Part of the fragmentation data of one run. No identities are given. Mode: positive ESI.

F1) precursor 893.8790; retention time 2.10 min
abundant	462.267
less abundant	337.251; 463.269; 480.276; 498.287
low abundance	319.241; 338.256; 464.265; 481.280; 499.291

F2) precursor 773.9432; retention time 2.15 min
abundant	480.277
less abundant	126.022; 337.252; 462.267; 463.270; 481.279
low abundance	319.241; 355.262; 482.277; 498.287

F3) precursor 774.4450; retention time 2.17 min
abundant	126.022; 462.266; 480.277
less abundant	337.252; 355.263; 463.269; 481.279; 498.287
low abundance	161.131; 478.263

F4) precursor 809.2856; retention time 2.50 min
abundant	299.139; 809.284
less abundant	300.144
low abundance	255.113; 301.117; 317.114; 411.159; 427.146; 587.170; 603.179

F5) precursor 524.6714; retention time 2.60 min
abundant	160.043
less abundant	106.065; 114.036; 201.066; 213.066; 259.072; 333.090
low abundance	163.086; 173.072; 191.083

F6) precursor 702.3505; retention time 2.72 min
abundant	165.091
less abundant	166.095; 374.235; 601.369
low abundance	126.021; 160.043; 184.074; 222.083; 333.098; 602.384

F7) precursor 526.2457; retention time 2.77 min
abundant	197.081
less abundant	231.104
low abundance	126.023; 160.042; 191.074; 195.106; 235.096; 237.111; 263.126; 275.127

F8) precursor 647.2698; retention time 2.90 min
abundant	299.139
less abundant	255.113; 300.142; 327.134; 647.270
low abundance	190.087; 286.131; 301.118; 441.166; 443.181

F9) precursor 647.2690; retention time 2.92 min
abundant	299.140
less abundant	285.240; 300.141; 301.119; 327.131; 441.165; 647.271
low abundance	205.095; 255.108; 443.182

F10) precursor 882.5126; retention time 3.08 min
abundant	184.074; 468.307
less abundant	104.107; 437.191; 469.312
low abundance	105.112; 318.308; 438.196; 450.300; 451.306

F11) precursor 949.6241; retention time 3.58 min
abundant	184.074; 496.338
less abundant	104.106; 497.342
low abundance	185.078; 459.252; 478.326; 498.344; 518.318; 519.319

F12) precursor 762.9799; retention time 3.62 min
abundant	104.107
less abundant	184.072; 459.247; 478.328; 515.313; 518.321; 762.979
low abundance	313.275; 496.342; 515.811

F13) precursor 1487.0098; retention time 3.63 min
abundant	496.341
less abundant	497.344; 991.672; 992.676
low abundance	104.107; 184.074; 498.345; 993.677

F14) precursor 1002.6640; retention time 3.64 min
abundant	496.340; 518.321
less abundant	104.107; 184.074; 459.249; 497.342; 519.323
low abundance	460.251; 991.669; 992.671

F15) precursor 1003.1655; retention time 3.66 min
abundant	184.075; 496.341; 518.323
less abundant	104.106; 459.248; 497.340; 510.357; 519.326
low abundance	460.251; 520.337

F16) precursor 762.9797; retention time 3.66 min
abundant	184.074
less abundant	104.107; 459.250; 518.320
low abundance	185.077; 460.250; 510.353; 515.326; 515.814; 519.324

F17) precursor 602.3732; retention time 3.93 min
abundant	199.022; 217.033; 425.340
less abundant	163.001; 341.300; 426.343; 602.374
low abundance	181.013; 218.033; 425.262

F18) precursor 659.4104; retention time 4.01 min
abundant	483.380
less abundant	202.075; 484.379; 485.366; 659.414
low abundance	165.086; 202.055; 220.084; 332.058; 365.128

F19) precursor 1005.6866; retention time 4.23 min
abundant	184.074; 524.370
low abundance	104.106; 185.077; 341.303; 482.327; 525.372; 526.290; 527.292; 546.347

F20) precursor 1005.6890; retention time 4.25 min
abundant	184.073; 524.370
less abundant	104.107; 525.376
low abundance	185.081; 341.310; 482.331; 506.366; 526.284; 546.352

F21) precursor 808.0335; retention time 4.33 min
abundant	487.281; 546.352
less abundant	104.107; 184.073; 488.280; 547.356; 548.352
low abundance	146.984; 341.303; 489.284

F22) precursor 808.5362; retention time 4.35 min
abundant	487.279; 546.352
less abundant	104.105; 146.982; 184.075; 488.283; 547.359
low abundance	86.095; 341.305; 548.360

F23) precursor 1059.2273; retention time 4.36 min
abundant	524.370; 546.352
less abundant	104.106; 184.074; 487.279; 525.374; 547.356
low abundance	526.374; 1047.734; 1048.739

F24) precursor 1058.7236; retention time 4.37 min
abundant	104.107; 524.370; 546.352
less abundant	184.076; 487.280; 525.371; 547.359
low abundance	488.283; 1047.746; 1048.736

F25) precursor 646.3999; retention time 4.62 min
abundant	469.365
less abundant	470.367
low abundance	165.091; 199.022; 468.363; 471.369; 627.381; 646.398

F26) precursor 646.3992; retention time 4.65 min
abundant	469.365
less abundant	470.368
low abundance	165.093; 199.022; 471.368; 646.398

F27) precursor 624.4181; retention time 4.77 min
abundant	622.029
less abundant	165.091; 540.006
low abundance	166.096; 393.972; 413.976; 455.986; 475.991; 477.989; 558.016

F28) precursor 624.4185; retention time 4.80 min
abundant	622.029
less abundant	165.091; 540.006
low abundance	166.094; 393.970; 455.988; 475.993; 477.990; 558.015

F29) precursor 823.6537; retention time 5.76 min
abundant	423.325; 441.334
less abundant	184.073; 305.980; 424.320; 442.340
low abundance	97.100; 425.332; 645.481; 769.469

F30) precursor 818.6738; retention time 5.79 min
abundant	184.073
less abundant	282.279; 638.604
low abundance	185.076; 186.078; 284.003; 636.627; 639.617; 656.603; 657.627

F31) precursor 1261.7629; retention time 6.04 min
abundant	204.087; 366.139
less abundant	186.076
low abundance	138.057; 144.063; 168.064; 205.089; 367.142; 572.523; 782.559

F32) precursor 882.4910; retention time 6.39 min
abundant	305.982
less abundant	306.981; 882.496
low abundance	104.081; 133.091; 146.983; 246.898; 283.993; 303.981; 307.980

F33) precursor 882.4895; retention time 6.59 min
abundant	305.981
less abundant	303.986; 306.981; 882.492
low abundance	283.012; 284.002; 289.981; 307.989; 578.526; 880.455

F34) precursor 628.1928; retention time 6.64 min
abundant	223.064; 225.044; 285.011; 299.063; 355.070; 356.069
less abundant	167.056; 281.053; 303.021; 359.027

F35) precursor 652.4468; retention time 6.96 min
abundant	218.154; 435.299
less abundant	436.303
low abundance	178.122; 219.157; 435.222; 437.304

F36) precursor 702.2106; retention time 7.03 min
abundant	184.074
less abundant	167.055; 223.066; 225.046; 285.011; 299.063; 355.071; 359.028; 360.029; 429.087

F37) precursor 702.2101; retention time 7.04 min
abundant	223.063; 299.062; 355.070; 359.028
less abundant	184.073; 225.044; 285.010; 341.018; 356.070; 371.102

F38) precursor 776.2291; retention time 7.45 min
abundant	299.063; 355.070; 359.028
less abundant	223.066; 225.043; 285.009; 356.073; 371.102; 373.079; 429.088

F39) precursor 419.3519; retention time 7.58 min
abundant	153.055
low abundance	90.977; 100.052; 111.042; 125.059; 126.062; 151.089; 154.059; 155.069; 218.934

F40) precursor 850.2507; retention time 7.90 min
abundant	355.070
less abundant	223.063; 224.064; 225.043; 299.062; 300.066; 356.070; 359.028; 371.102; 372.100

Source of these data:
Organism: Mus musculus
Acquired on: impact
Material: feces
Genotype: ApoE knockout
Study: ApoE-Knockout Mice Hypoxia Antibiotics
MassIVE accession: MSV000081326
